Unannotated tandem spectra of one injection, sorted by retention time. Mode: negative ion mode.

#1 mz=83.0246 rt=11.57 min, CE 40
# m/z|интенсивность %
66.9586|2
68.0008|1
73.9617|1
83.0247|100

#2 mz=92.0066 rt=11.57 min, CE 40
# m/z|интенсивность %
64.0059|2
65.0139|100

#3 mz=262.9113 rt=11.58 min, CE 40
# m/z|интенсивность %
54.7237|66
60.1151|85
72.1901|77
89.8322|75
92.0857|83
92.1246|79
92.9284|100
129.7076|88

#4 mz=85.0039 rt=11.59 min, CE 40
# m/z|интенсивность %
57.9927|5
85.0039|100

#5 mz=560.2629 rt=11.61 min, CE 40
# m/z|интенсивность %
78.9587|78
87.0805|4
96.9698|5
152.9955|100
191.2290|5
473.2296|16

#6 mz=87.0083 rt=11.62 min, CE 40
# m/z|интенсивность %
57.5047|6
60.5889|6
61.0644|7
63.9805|7
87.0084|100

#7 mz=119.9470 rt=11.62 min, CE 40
# m/z|интенсивность %
54.0568|3
61.9877|100

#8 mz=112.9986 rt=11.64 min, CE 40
# m/z|интенсивность %
68.9952|100
84.9904|2

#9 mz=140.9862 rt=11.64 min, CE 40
# m/z|интенсивность %
82.9540|83
97.0596|100
103.6446|71
121.3289|59

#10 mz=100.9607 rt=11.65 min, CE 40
# m/z|интенсивность %
74.9710|1
92.0842|2
100.9608|100

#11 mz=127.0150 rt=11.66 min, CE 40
# m/z|интенсивность %
92.0853|81
127.0150|100

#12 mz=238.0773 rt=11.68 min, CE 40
# m/z|интенсивность %
68.0915|10
77.1081|11
96.9602|100
102.9566|20
138.9244|11
171.0679|12
187.9454|12

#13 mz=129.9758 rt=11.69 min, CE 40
# m/z|интенсивность %
61.9877|100
65.0139|5
86.0537|1

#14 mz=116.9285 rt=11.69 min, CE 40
# m/z|интенсивность %
59.0130|4
71.0491|3
73.0292|5
82.0676|3
89.0142|11
90.0092|3
92.0865|4
99.9257|39
116.9286|100

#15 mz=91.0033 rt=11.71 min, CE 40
# m/z|интенсивность %
75.7831|100

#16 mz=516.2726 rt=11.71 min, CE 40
# m/z|интенсивность %
59.0130|18
78.9585|70
92.0827|100
155.9459|19
236.9931|19
319.2226|21
516.2747|22

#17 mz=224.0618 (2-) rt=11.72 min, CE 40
# m/z|интенсивность %
58.5566|6
72.9658|6
73.8009|6
88.1112|6
93.0926|7
96.9600|100
97.1291|7
118.8300|5
118.9798|6
129.5484|6
136.1400|6
140.0604|7
147.0564|7
157.3631|7
164.9503|9
170.0495|6
185.2361|6
224.0615|15
267.3432|7
295.7819|7
351.1633|14
379.7187|7

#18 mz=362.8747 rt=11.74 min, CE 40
# m/z|интенсивность %
54.7767|66
99.5918|60
99.9258|100
227.5136|77
235.7560|74
331.6315|82

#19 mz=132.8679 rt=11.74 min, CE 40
# m/z|интенсивность %
91.0301|1
92.0849|2
128.1680|1
132.8680|100

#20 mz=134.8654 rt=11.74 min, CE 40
# m/z|интенсивность %
59.0214|1
93.1177|1
134.8656|100

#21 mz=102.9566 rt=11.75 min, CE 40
# m/z|интенсивность %
59.0131|100
61.9877|22
74.9612|63
89.9254|16

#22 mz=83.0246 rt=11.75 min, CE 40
# m/z|интенсивность %
66.9586|1
68.0008|3
83.0246|100

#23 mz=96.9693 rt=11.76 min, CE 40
# m/z|интенсивность %
78.9585|100
96.9692|16

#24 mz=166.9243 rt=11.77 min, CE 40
# m/z|интенсивность %
92.0798|20
92.0860|100
110.9345|13
138.9295|74

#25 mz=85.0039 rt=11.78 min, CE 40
# m/z|интенсивность %
50.1297|1
51.7389|1
57.9927|7
61.1733|1
78.4907|1
85.0038|100

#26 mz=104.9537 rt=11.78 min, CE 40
# m/z|интенсивность %
52.1672|90
57.4490|90
66.1776|86
78.7947|87
80.0403|100

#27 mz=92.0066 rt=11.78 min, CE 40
# m/z|интенсивность %
65.0138|100

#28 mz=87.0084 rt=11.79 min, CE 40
# m/z|интенсивность %
72.7300|7
77.1351|7
81.4972|7
87.0083|100

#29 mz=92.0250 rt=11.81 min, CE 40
# m/z|интенсивность %
65.0139|100
79.9459|1
92.0250|62

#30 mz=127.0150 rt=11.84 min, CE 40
# m/z|интенсивность %
70.0208|46
82.9458|75
85.0406|58
92.0849|100
101.8856|48
115.8676|58
115.9390|58
127.0147|63

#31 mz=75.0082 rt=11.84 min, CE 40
# m/z|интенсивность %
50.4039|4
58.3976|4
60.9782|3
61.3614|5
66.3921|3
70.3762|4
75.0083|100

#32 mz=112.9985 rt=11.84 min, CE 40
# m/z|интенсивность %
68.9952|100
84.9903|2

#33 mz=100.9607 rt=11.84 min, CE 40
# m/z|интенсивность %
61.9879|1
92.0848|1
94.0622|1
100.9608|100

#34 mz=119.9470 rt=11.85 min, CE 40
# m/z|интенсивность %
57.9022|3
61.9877|100
87.0605|3
92.0864|4

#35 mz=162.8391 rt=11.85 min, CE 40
# m/z|интенсивность %
62.1887|6
63.4854|5
118.9930|82
121.0525|24
162.8392|100

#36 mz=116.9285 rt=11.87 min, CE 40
# m/z|интенсивность %
61.2278|1
98.6808|1
99.9258|36
111.5325|1
116.9286|100

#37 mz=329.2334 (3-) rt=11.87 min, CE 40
# m/z|интенсивность %
73.2457|3
75.1353|3
82.7259|3
83.0501|8
90.9330|14
92.0853|5
96.7724|3
99.0814|6
102.9332|3
129.0917|4
170.4966|3
181.4841|3
199.1345|14
201.1135|13
201.1472|3
254.3131|3
286.7250|3
311.2233|6
323.9544|4
329.2328|100
676.5922|4

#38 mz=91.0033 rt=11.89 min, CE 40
# m/z|интенсивность %
54.9927|60
65.0138|100
70.8263|54

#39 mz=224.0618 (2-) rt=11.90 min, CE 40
# m/z|интенсивность %
83.1229|7
92.0816|15
92.0867|10
96.9598|100
224.0623|34

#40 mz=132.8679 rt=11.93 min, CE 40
# m/z|интенсивность %
55.0035|1
73.9235|1
78.9588|1
92.0817|1
96.9695|1
132.8680|100

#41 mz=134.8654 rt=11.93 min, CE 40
# m/z|интенсивность %
134.0368|1
134.8656|100
135.0203|1

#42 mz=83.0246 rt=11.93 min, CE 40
# m/z|интенсивность %
56.0010|1
66.9586|1
68.0011|1
83.0246|100

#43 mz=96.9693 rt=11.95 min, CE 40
# m/z|интенсивность %
78.9585|100
96.9694|16

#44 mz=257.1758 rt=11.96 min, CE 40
# m/z|интенсивность %
92.0854|25
101.9519|23
164.9272|12
195.1762|100
257.1776|67

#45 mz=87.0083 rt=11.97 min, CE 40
# m/z|интенсивность %
53.8674|9
67.0553|9
72.7876|9
87.0082|100

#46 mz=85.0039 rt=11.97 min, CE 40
# m/z|интенсивность %
57.9927|3
85.0039|100

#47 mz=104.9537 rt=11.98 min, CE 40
# m/z|интенсивность %
52.6849|93
57.3083|86
70.7253|83
76.9590|100
91.9207|100

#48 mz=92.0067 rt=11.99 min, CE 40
# m/z|интенсивность %
65.0139|100
73.0671|1

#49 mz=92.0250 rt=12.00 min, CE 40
# m/z|интенсивность %
62.6035|1
65.0139|100
92.0250|52

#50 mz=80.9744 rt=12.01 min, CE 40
# m/z|интенсивность %
52.0826|100
61.8139|99
62.5410|95
63.8797|95

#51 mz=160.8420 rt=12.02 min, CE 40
# m/z|интенсивность %
59.0131|14
72.9878|5
73.0289|24
83.0132|7
91.0860|6
132.9818|8
160.8424|100

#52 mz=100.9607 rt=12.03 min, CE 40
# m/z|интенсивность %
57.0338|1
66.9856|1
87.1028|1
92.0866|1
100.9608|100

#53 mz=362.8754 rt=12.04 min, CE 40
# m/z|интенсивность %
99.9253|100
114.9490|57
173.0815|48
193.0543|43
237.8440|49
350.0113|44

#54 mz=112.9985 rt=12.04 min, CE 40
# m/z|интенсивность %
68.9952|100
84.9904|2

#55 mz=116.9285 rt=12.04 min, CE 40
# m/z|интенсивность %
55.0361|1
76.9795|1
89.0139|1
92.0862|1
99.9257|39
116.9286|100

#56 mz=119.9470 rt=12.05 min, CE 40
# m/z|интенсивность %
61.9879|100
65.0141|4

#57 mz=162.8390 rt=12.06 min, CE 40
# m/z|интенсивность %
78.9136|5
92.0848|7
94.9809|9
118.9930|76
121.0520|14
126.1543|6
162.8395|100

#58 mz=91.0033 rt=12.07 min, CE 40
# m/z|интенсивность %
65.0139|100
83.3712|64

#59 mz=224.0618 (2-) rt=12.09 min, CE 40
# m/z|интенсивность %
57.0970|8
96.9598|100
102.2590|7
102.9394|7
115.5385|6
161.1282|7
179.6707|7
224.0616|14
237.1107|7
351.1662|25

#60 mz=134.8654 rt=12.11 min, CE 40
# m/z|интенсивность %
92.0832|1
92.1212|1
109.0596|1
116.0196|1
130.0308|1
134.8656|100

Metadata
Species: Canis lupus familiaris
MS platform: Thermo Q Exactive Orbitrap
Study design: Serum metabolomes of diabetic dogs were compared with breed-matched healthy control dogs to test whether they resemble human type 1 diabetes. Untargeted LC-MS was run in positive and negative ion modes.
Material: serum
Sample: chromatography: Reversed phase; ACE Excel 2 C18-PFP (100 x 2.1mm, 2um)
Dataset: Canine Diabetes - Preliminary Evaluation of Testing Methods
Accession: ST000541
